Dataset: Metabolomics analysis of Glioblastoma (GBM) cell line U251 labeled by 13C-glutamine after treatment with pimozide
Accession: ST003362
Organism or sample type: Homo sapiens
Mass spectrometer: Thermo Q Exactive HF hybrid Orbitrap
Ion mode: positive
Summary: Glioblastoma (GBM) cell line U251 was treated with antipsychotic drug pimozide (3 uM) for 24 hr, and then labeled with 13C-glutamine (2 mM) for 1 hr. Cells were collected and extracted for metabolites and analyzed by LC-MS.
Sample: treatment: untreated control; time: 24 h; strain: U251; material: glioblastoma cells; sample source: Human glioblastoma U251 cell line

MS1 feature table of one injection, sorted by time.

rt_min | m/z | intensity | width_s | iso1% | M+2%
7.27 | 492.043 | 3.2e5 | 2 | - | -
7.27 | 431.983 | 3.2e5 | 4 | - | -
7.27 | 134.063 | 3.1e5 | 2 | - | -
7.27 | 299.019 | 2.6e5 | 4 | 34 | -
7.27 | 579.071 | 2.5e5 | 2 | - | -
7.27 | 497.059 | 2.3e5 | 2 | - | -
7.27 | 359.167 | 2.3e5 | 6 | - | -
7.27 | 606.072 | 2.1e5 | 2 | - | -
7.27 | 417.151 | 2.0e5 | 29 | - | -
7.27 | 104.061 | 1.9e5 | 3 | - | -
7.27 | 449.176 | 1.7e5 | 5 | - | -
7.27 | 347.103 | 1.6e5 | 2 | - | -
7.27 | 132.102 | 1.5e5 | 11 | - | -
7.27 | 295.114 | 1.5e5 | 1 | - | -
7.27 | 155.081 | 4.3e5 | 3 | - | -
7.27 | 369.085 | 3.0e5 | 2 | 22 | -
7.27 | 218.019 | 2.9e5 | 3 | - | -
7.27 | 316.999 | 2.6e5 | 3 | - | -
7.27 | 584.091 | 2.4e5 | 2 | - | -
7.27 | 285.003 | 2.4e5 | 4 | - | -
7.27 | 560.028 | 1.7e5 | 3 | - | -
7.27 | 387.140 | 1.6e5 | 5 | - | -
7.27 | 567.125 | 1.6e5 | 1 | - | -
7.27 | 211.008 | 1.5e5 | 1 | - | -
7.27 | 217.016 | 9.3e5 | 3 | - | -
7.27 | 133.060 | 9.3e5 | 3 | - | -
7.27 | 234.997 | 6.6e5 | 3 | - | -
7.27 | 378.011 | 3.5e5 | 4 | - | -
7.27 | 154.074 | 2.1e5 | 2 | - | -
7.27 | 367.078 | 2.0e5 | 2 | - | -
7.27 | 364.068 | 1.9e5 | 2 | - | -
7.27 | 171.046 | 1.7e5 | 2 | - | -
7.27 | 361.125 | 7.4e5 | 30 | - | -
7.27 | 437.000 | 3.7e5 | 5 | - | -
7.27 | 285.130 | 3.2e5 | 15 | - | -
7.27 | 419.163 | 2.9e5 | 10 | - | -
7.27 | 267.120 | 2.7e5 | 21 | - | -
7.27 | 509.198 | 1.8e5 | 4 | - | -
7.27 | 297.130 | 1.7e5 | 6 | - | -
7.27 | 132.056 | 1.7e5 | 2 | - | -
7.27 | 431.164 | 2.1e5 | 7 | - | -
7.27 | 355.114 | 1.9e5 | 29 | - | -
7.27 | 465.031 | 1.8e5 | 4 | - | -
7.27 | 158.353 | 1.4e5 | 2 | - | -
7.28 | 373.125 | 5.1e5 | 7 | - | -
7.28 | 311.089 | 1.7e5 | 30 | - | -
7.28 | 435.161 | 4.1e5 | 6 | 21 | -
7.29 | 375.141 | 2.7e5 | 29 | - | -
7.29 | 500.992 | 2.1e5 | 4 | - | -
7.29 | 320.255 | 1.7e5 | 6 | - | -
7.29 | 383.028 | 2.9e5 | 2 | - | -
7.30 | 352.959 | 1.8e5 | 6 | - | -
7.30 | 406.930 | 1.5e5 | 7 | - | -
7.30 | 554.962 | 2.0e5 | 4 | - | -
7.30 | 540.948 | 1.9e5 | 4 | - | -
7.30 | 420.947 | 1.5e5 | 7 | - | -
7.30 | 294.938 | 1.5e5 | 5 | - | -
7.31 | 324.927 | 1.8e5 | 7 | - | -
7.31 | 444.928 | 1.6e5 | 4 | - | -
7.33 | 333.063 | 1.9e5 | 4 | - | -
7.34 | 332.561 | 7.6e5 | 3 | 8 | -
7.34 | 686.095 | 6.9e5 | 3 | 28 | 7
7.34 | 260.027 | 4.6e5 | 3 | - | -
7.34 | 708.077 | 3.8e5 | 3 | 23 | -
7.34 | 238.045 | 8.0e5 | 3 | 6 | -
7.35 | 216.063 | 1.1e6 | 3 | - | -
7.36 | 216.984 | 1.8e5 | 3 | - | -
7.36 | 173.021 | 3.5e5 | 3 | - | -
7.36 | 195.003 | 3.6e5 | 3 | - | -
7.36 | 98.984 | 3.0e5 | 4 | - | -
7.39 | 388.022 | 4.9e5 | 3 | 14 | -
7.39 | 366.039 | 1.0e6 | 3 | 12 | -
7.39 | 410.004 | 2.3e5 | 3 | - | -
7.39 | 304.065 | 1.5e5 | 3 | - | -
7.41 | 253.008 | 2.3e5 | 3 | - | -
7.42 | 146.981 | 1.8e5 | 5 | - | -
7.42 | 218.186 | 6.4e5 | 21 | - | -
7.42 | 296.024 | 4.6e5 | 3 | 6 | -
7.42 | 310.039 | 3.8e5 | 3 | 9 | -
7.42 | 288.058 | 2.9e5 | 4 | - | -
7.42 | 281.993 | 2.4e5 | 3 | - | -
7.42 | 378.026 | 2.0e5 | 3 | - | -
7.42 | 125.000 | 1.6e5 | 4 | - | -
7.42 | 274.042 | 5.8e5 | 4 | 6 | -
7.43 | 199.990 | 7.7e5 | 3 | - | -
7.43 | 204.004 | 4.2e5 | 3 | - | -
7.43 | 267.978 | 2.3e5 | 3 | 14 | -
7.43 | 224.026 | 1.4e5 | 3 | - | -
7.43 | 116.034 | 3.2e5 | 3 | - | -
7.43 | 244.011 | 2.7e5 | 3 | - | -
7.43 | 181.018 | 2.4e5 | 3 | - | -
7.43 | 137.055 | 6.0e5 | 3 | - | -
7.43 | 91.049 | 2.6e5 | 3 | - | -
7.43 | 88.039 | 4.1e5 | 3 | - | -
7.43 | 160.040 | 1.5e5 | 3 | - | -
7.44 | 193.982 | 2.7e5 | 3 | - | -
7.44 | 180.015 | 2.3e5 | 3 | - | -
7.44 | 156.026 | 2.3e5 | 3 | - | -
7.44 | 120.047 | 1.8e5 | 3 | - | -
7.44 | 74.023 | 2.0e5 | 3 | - | -
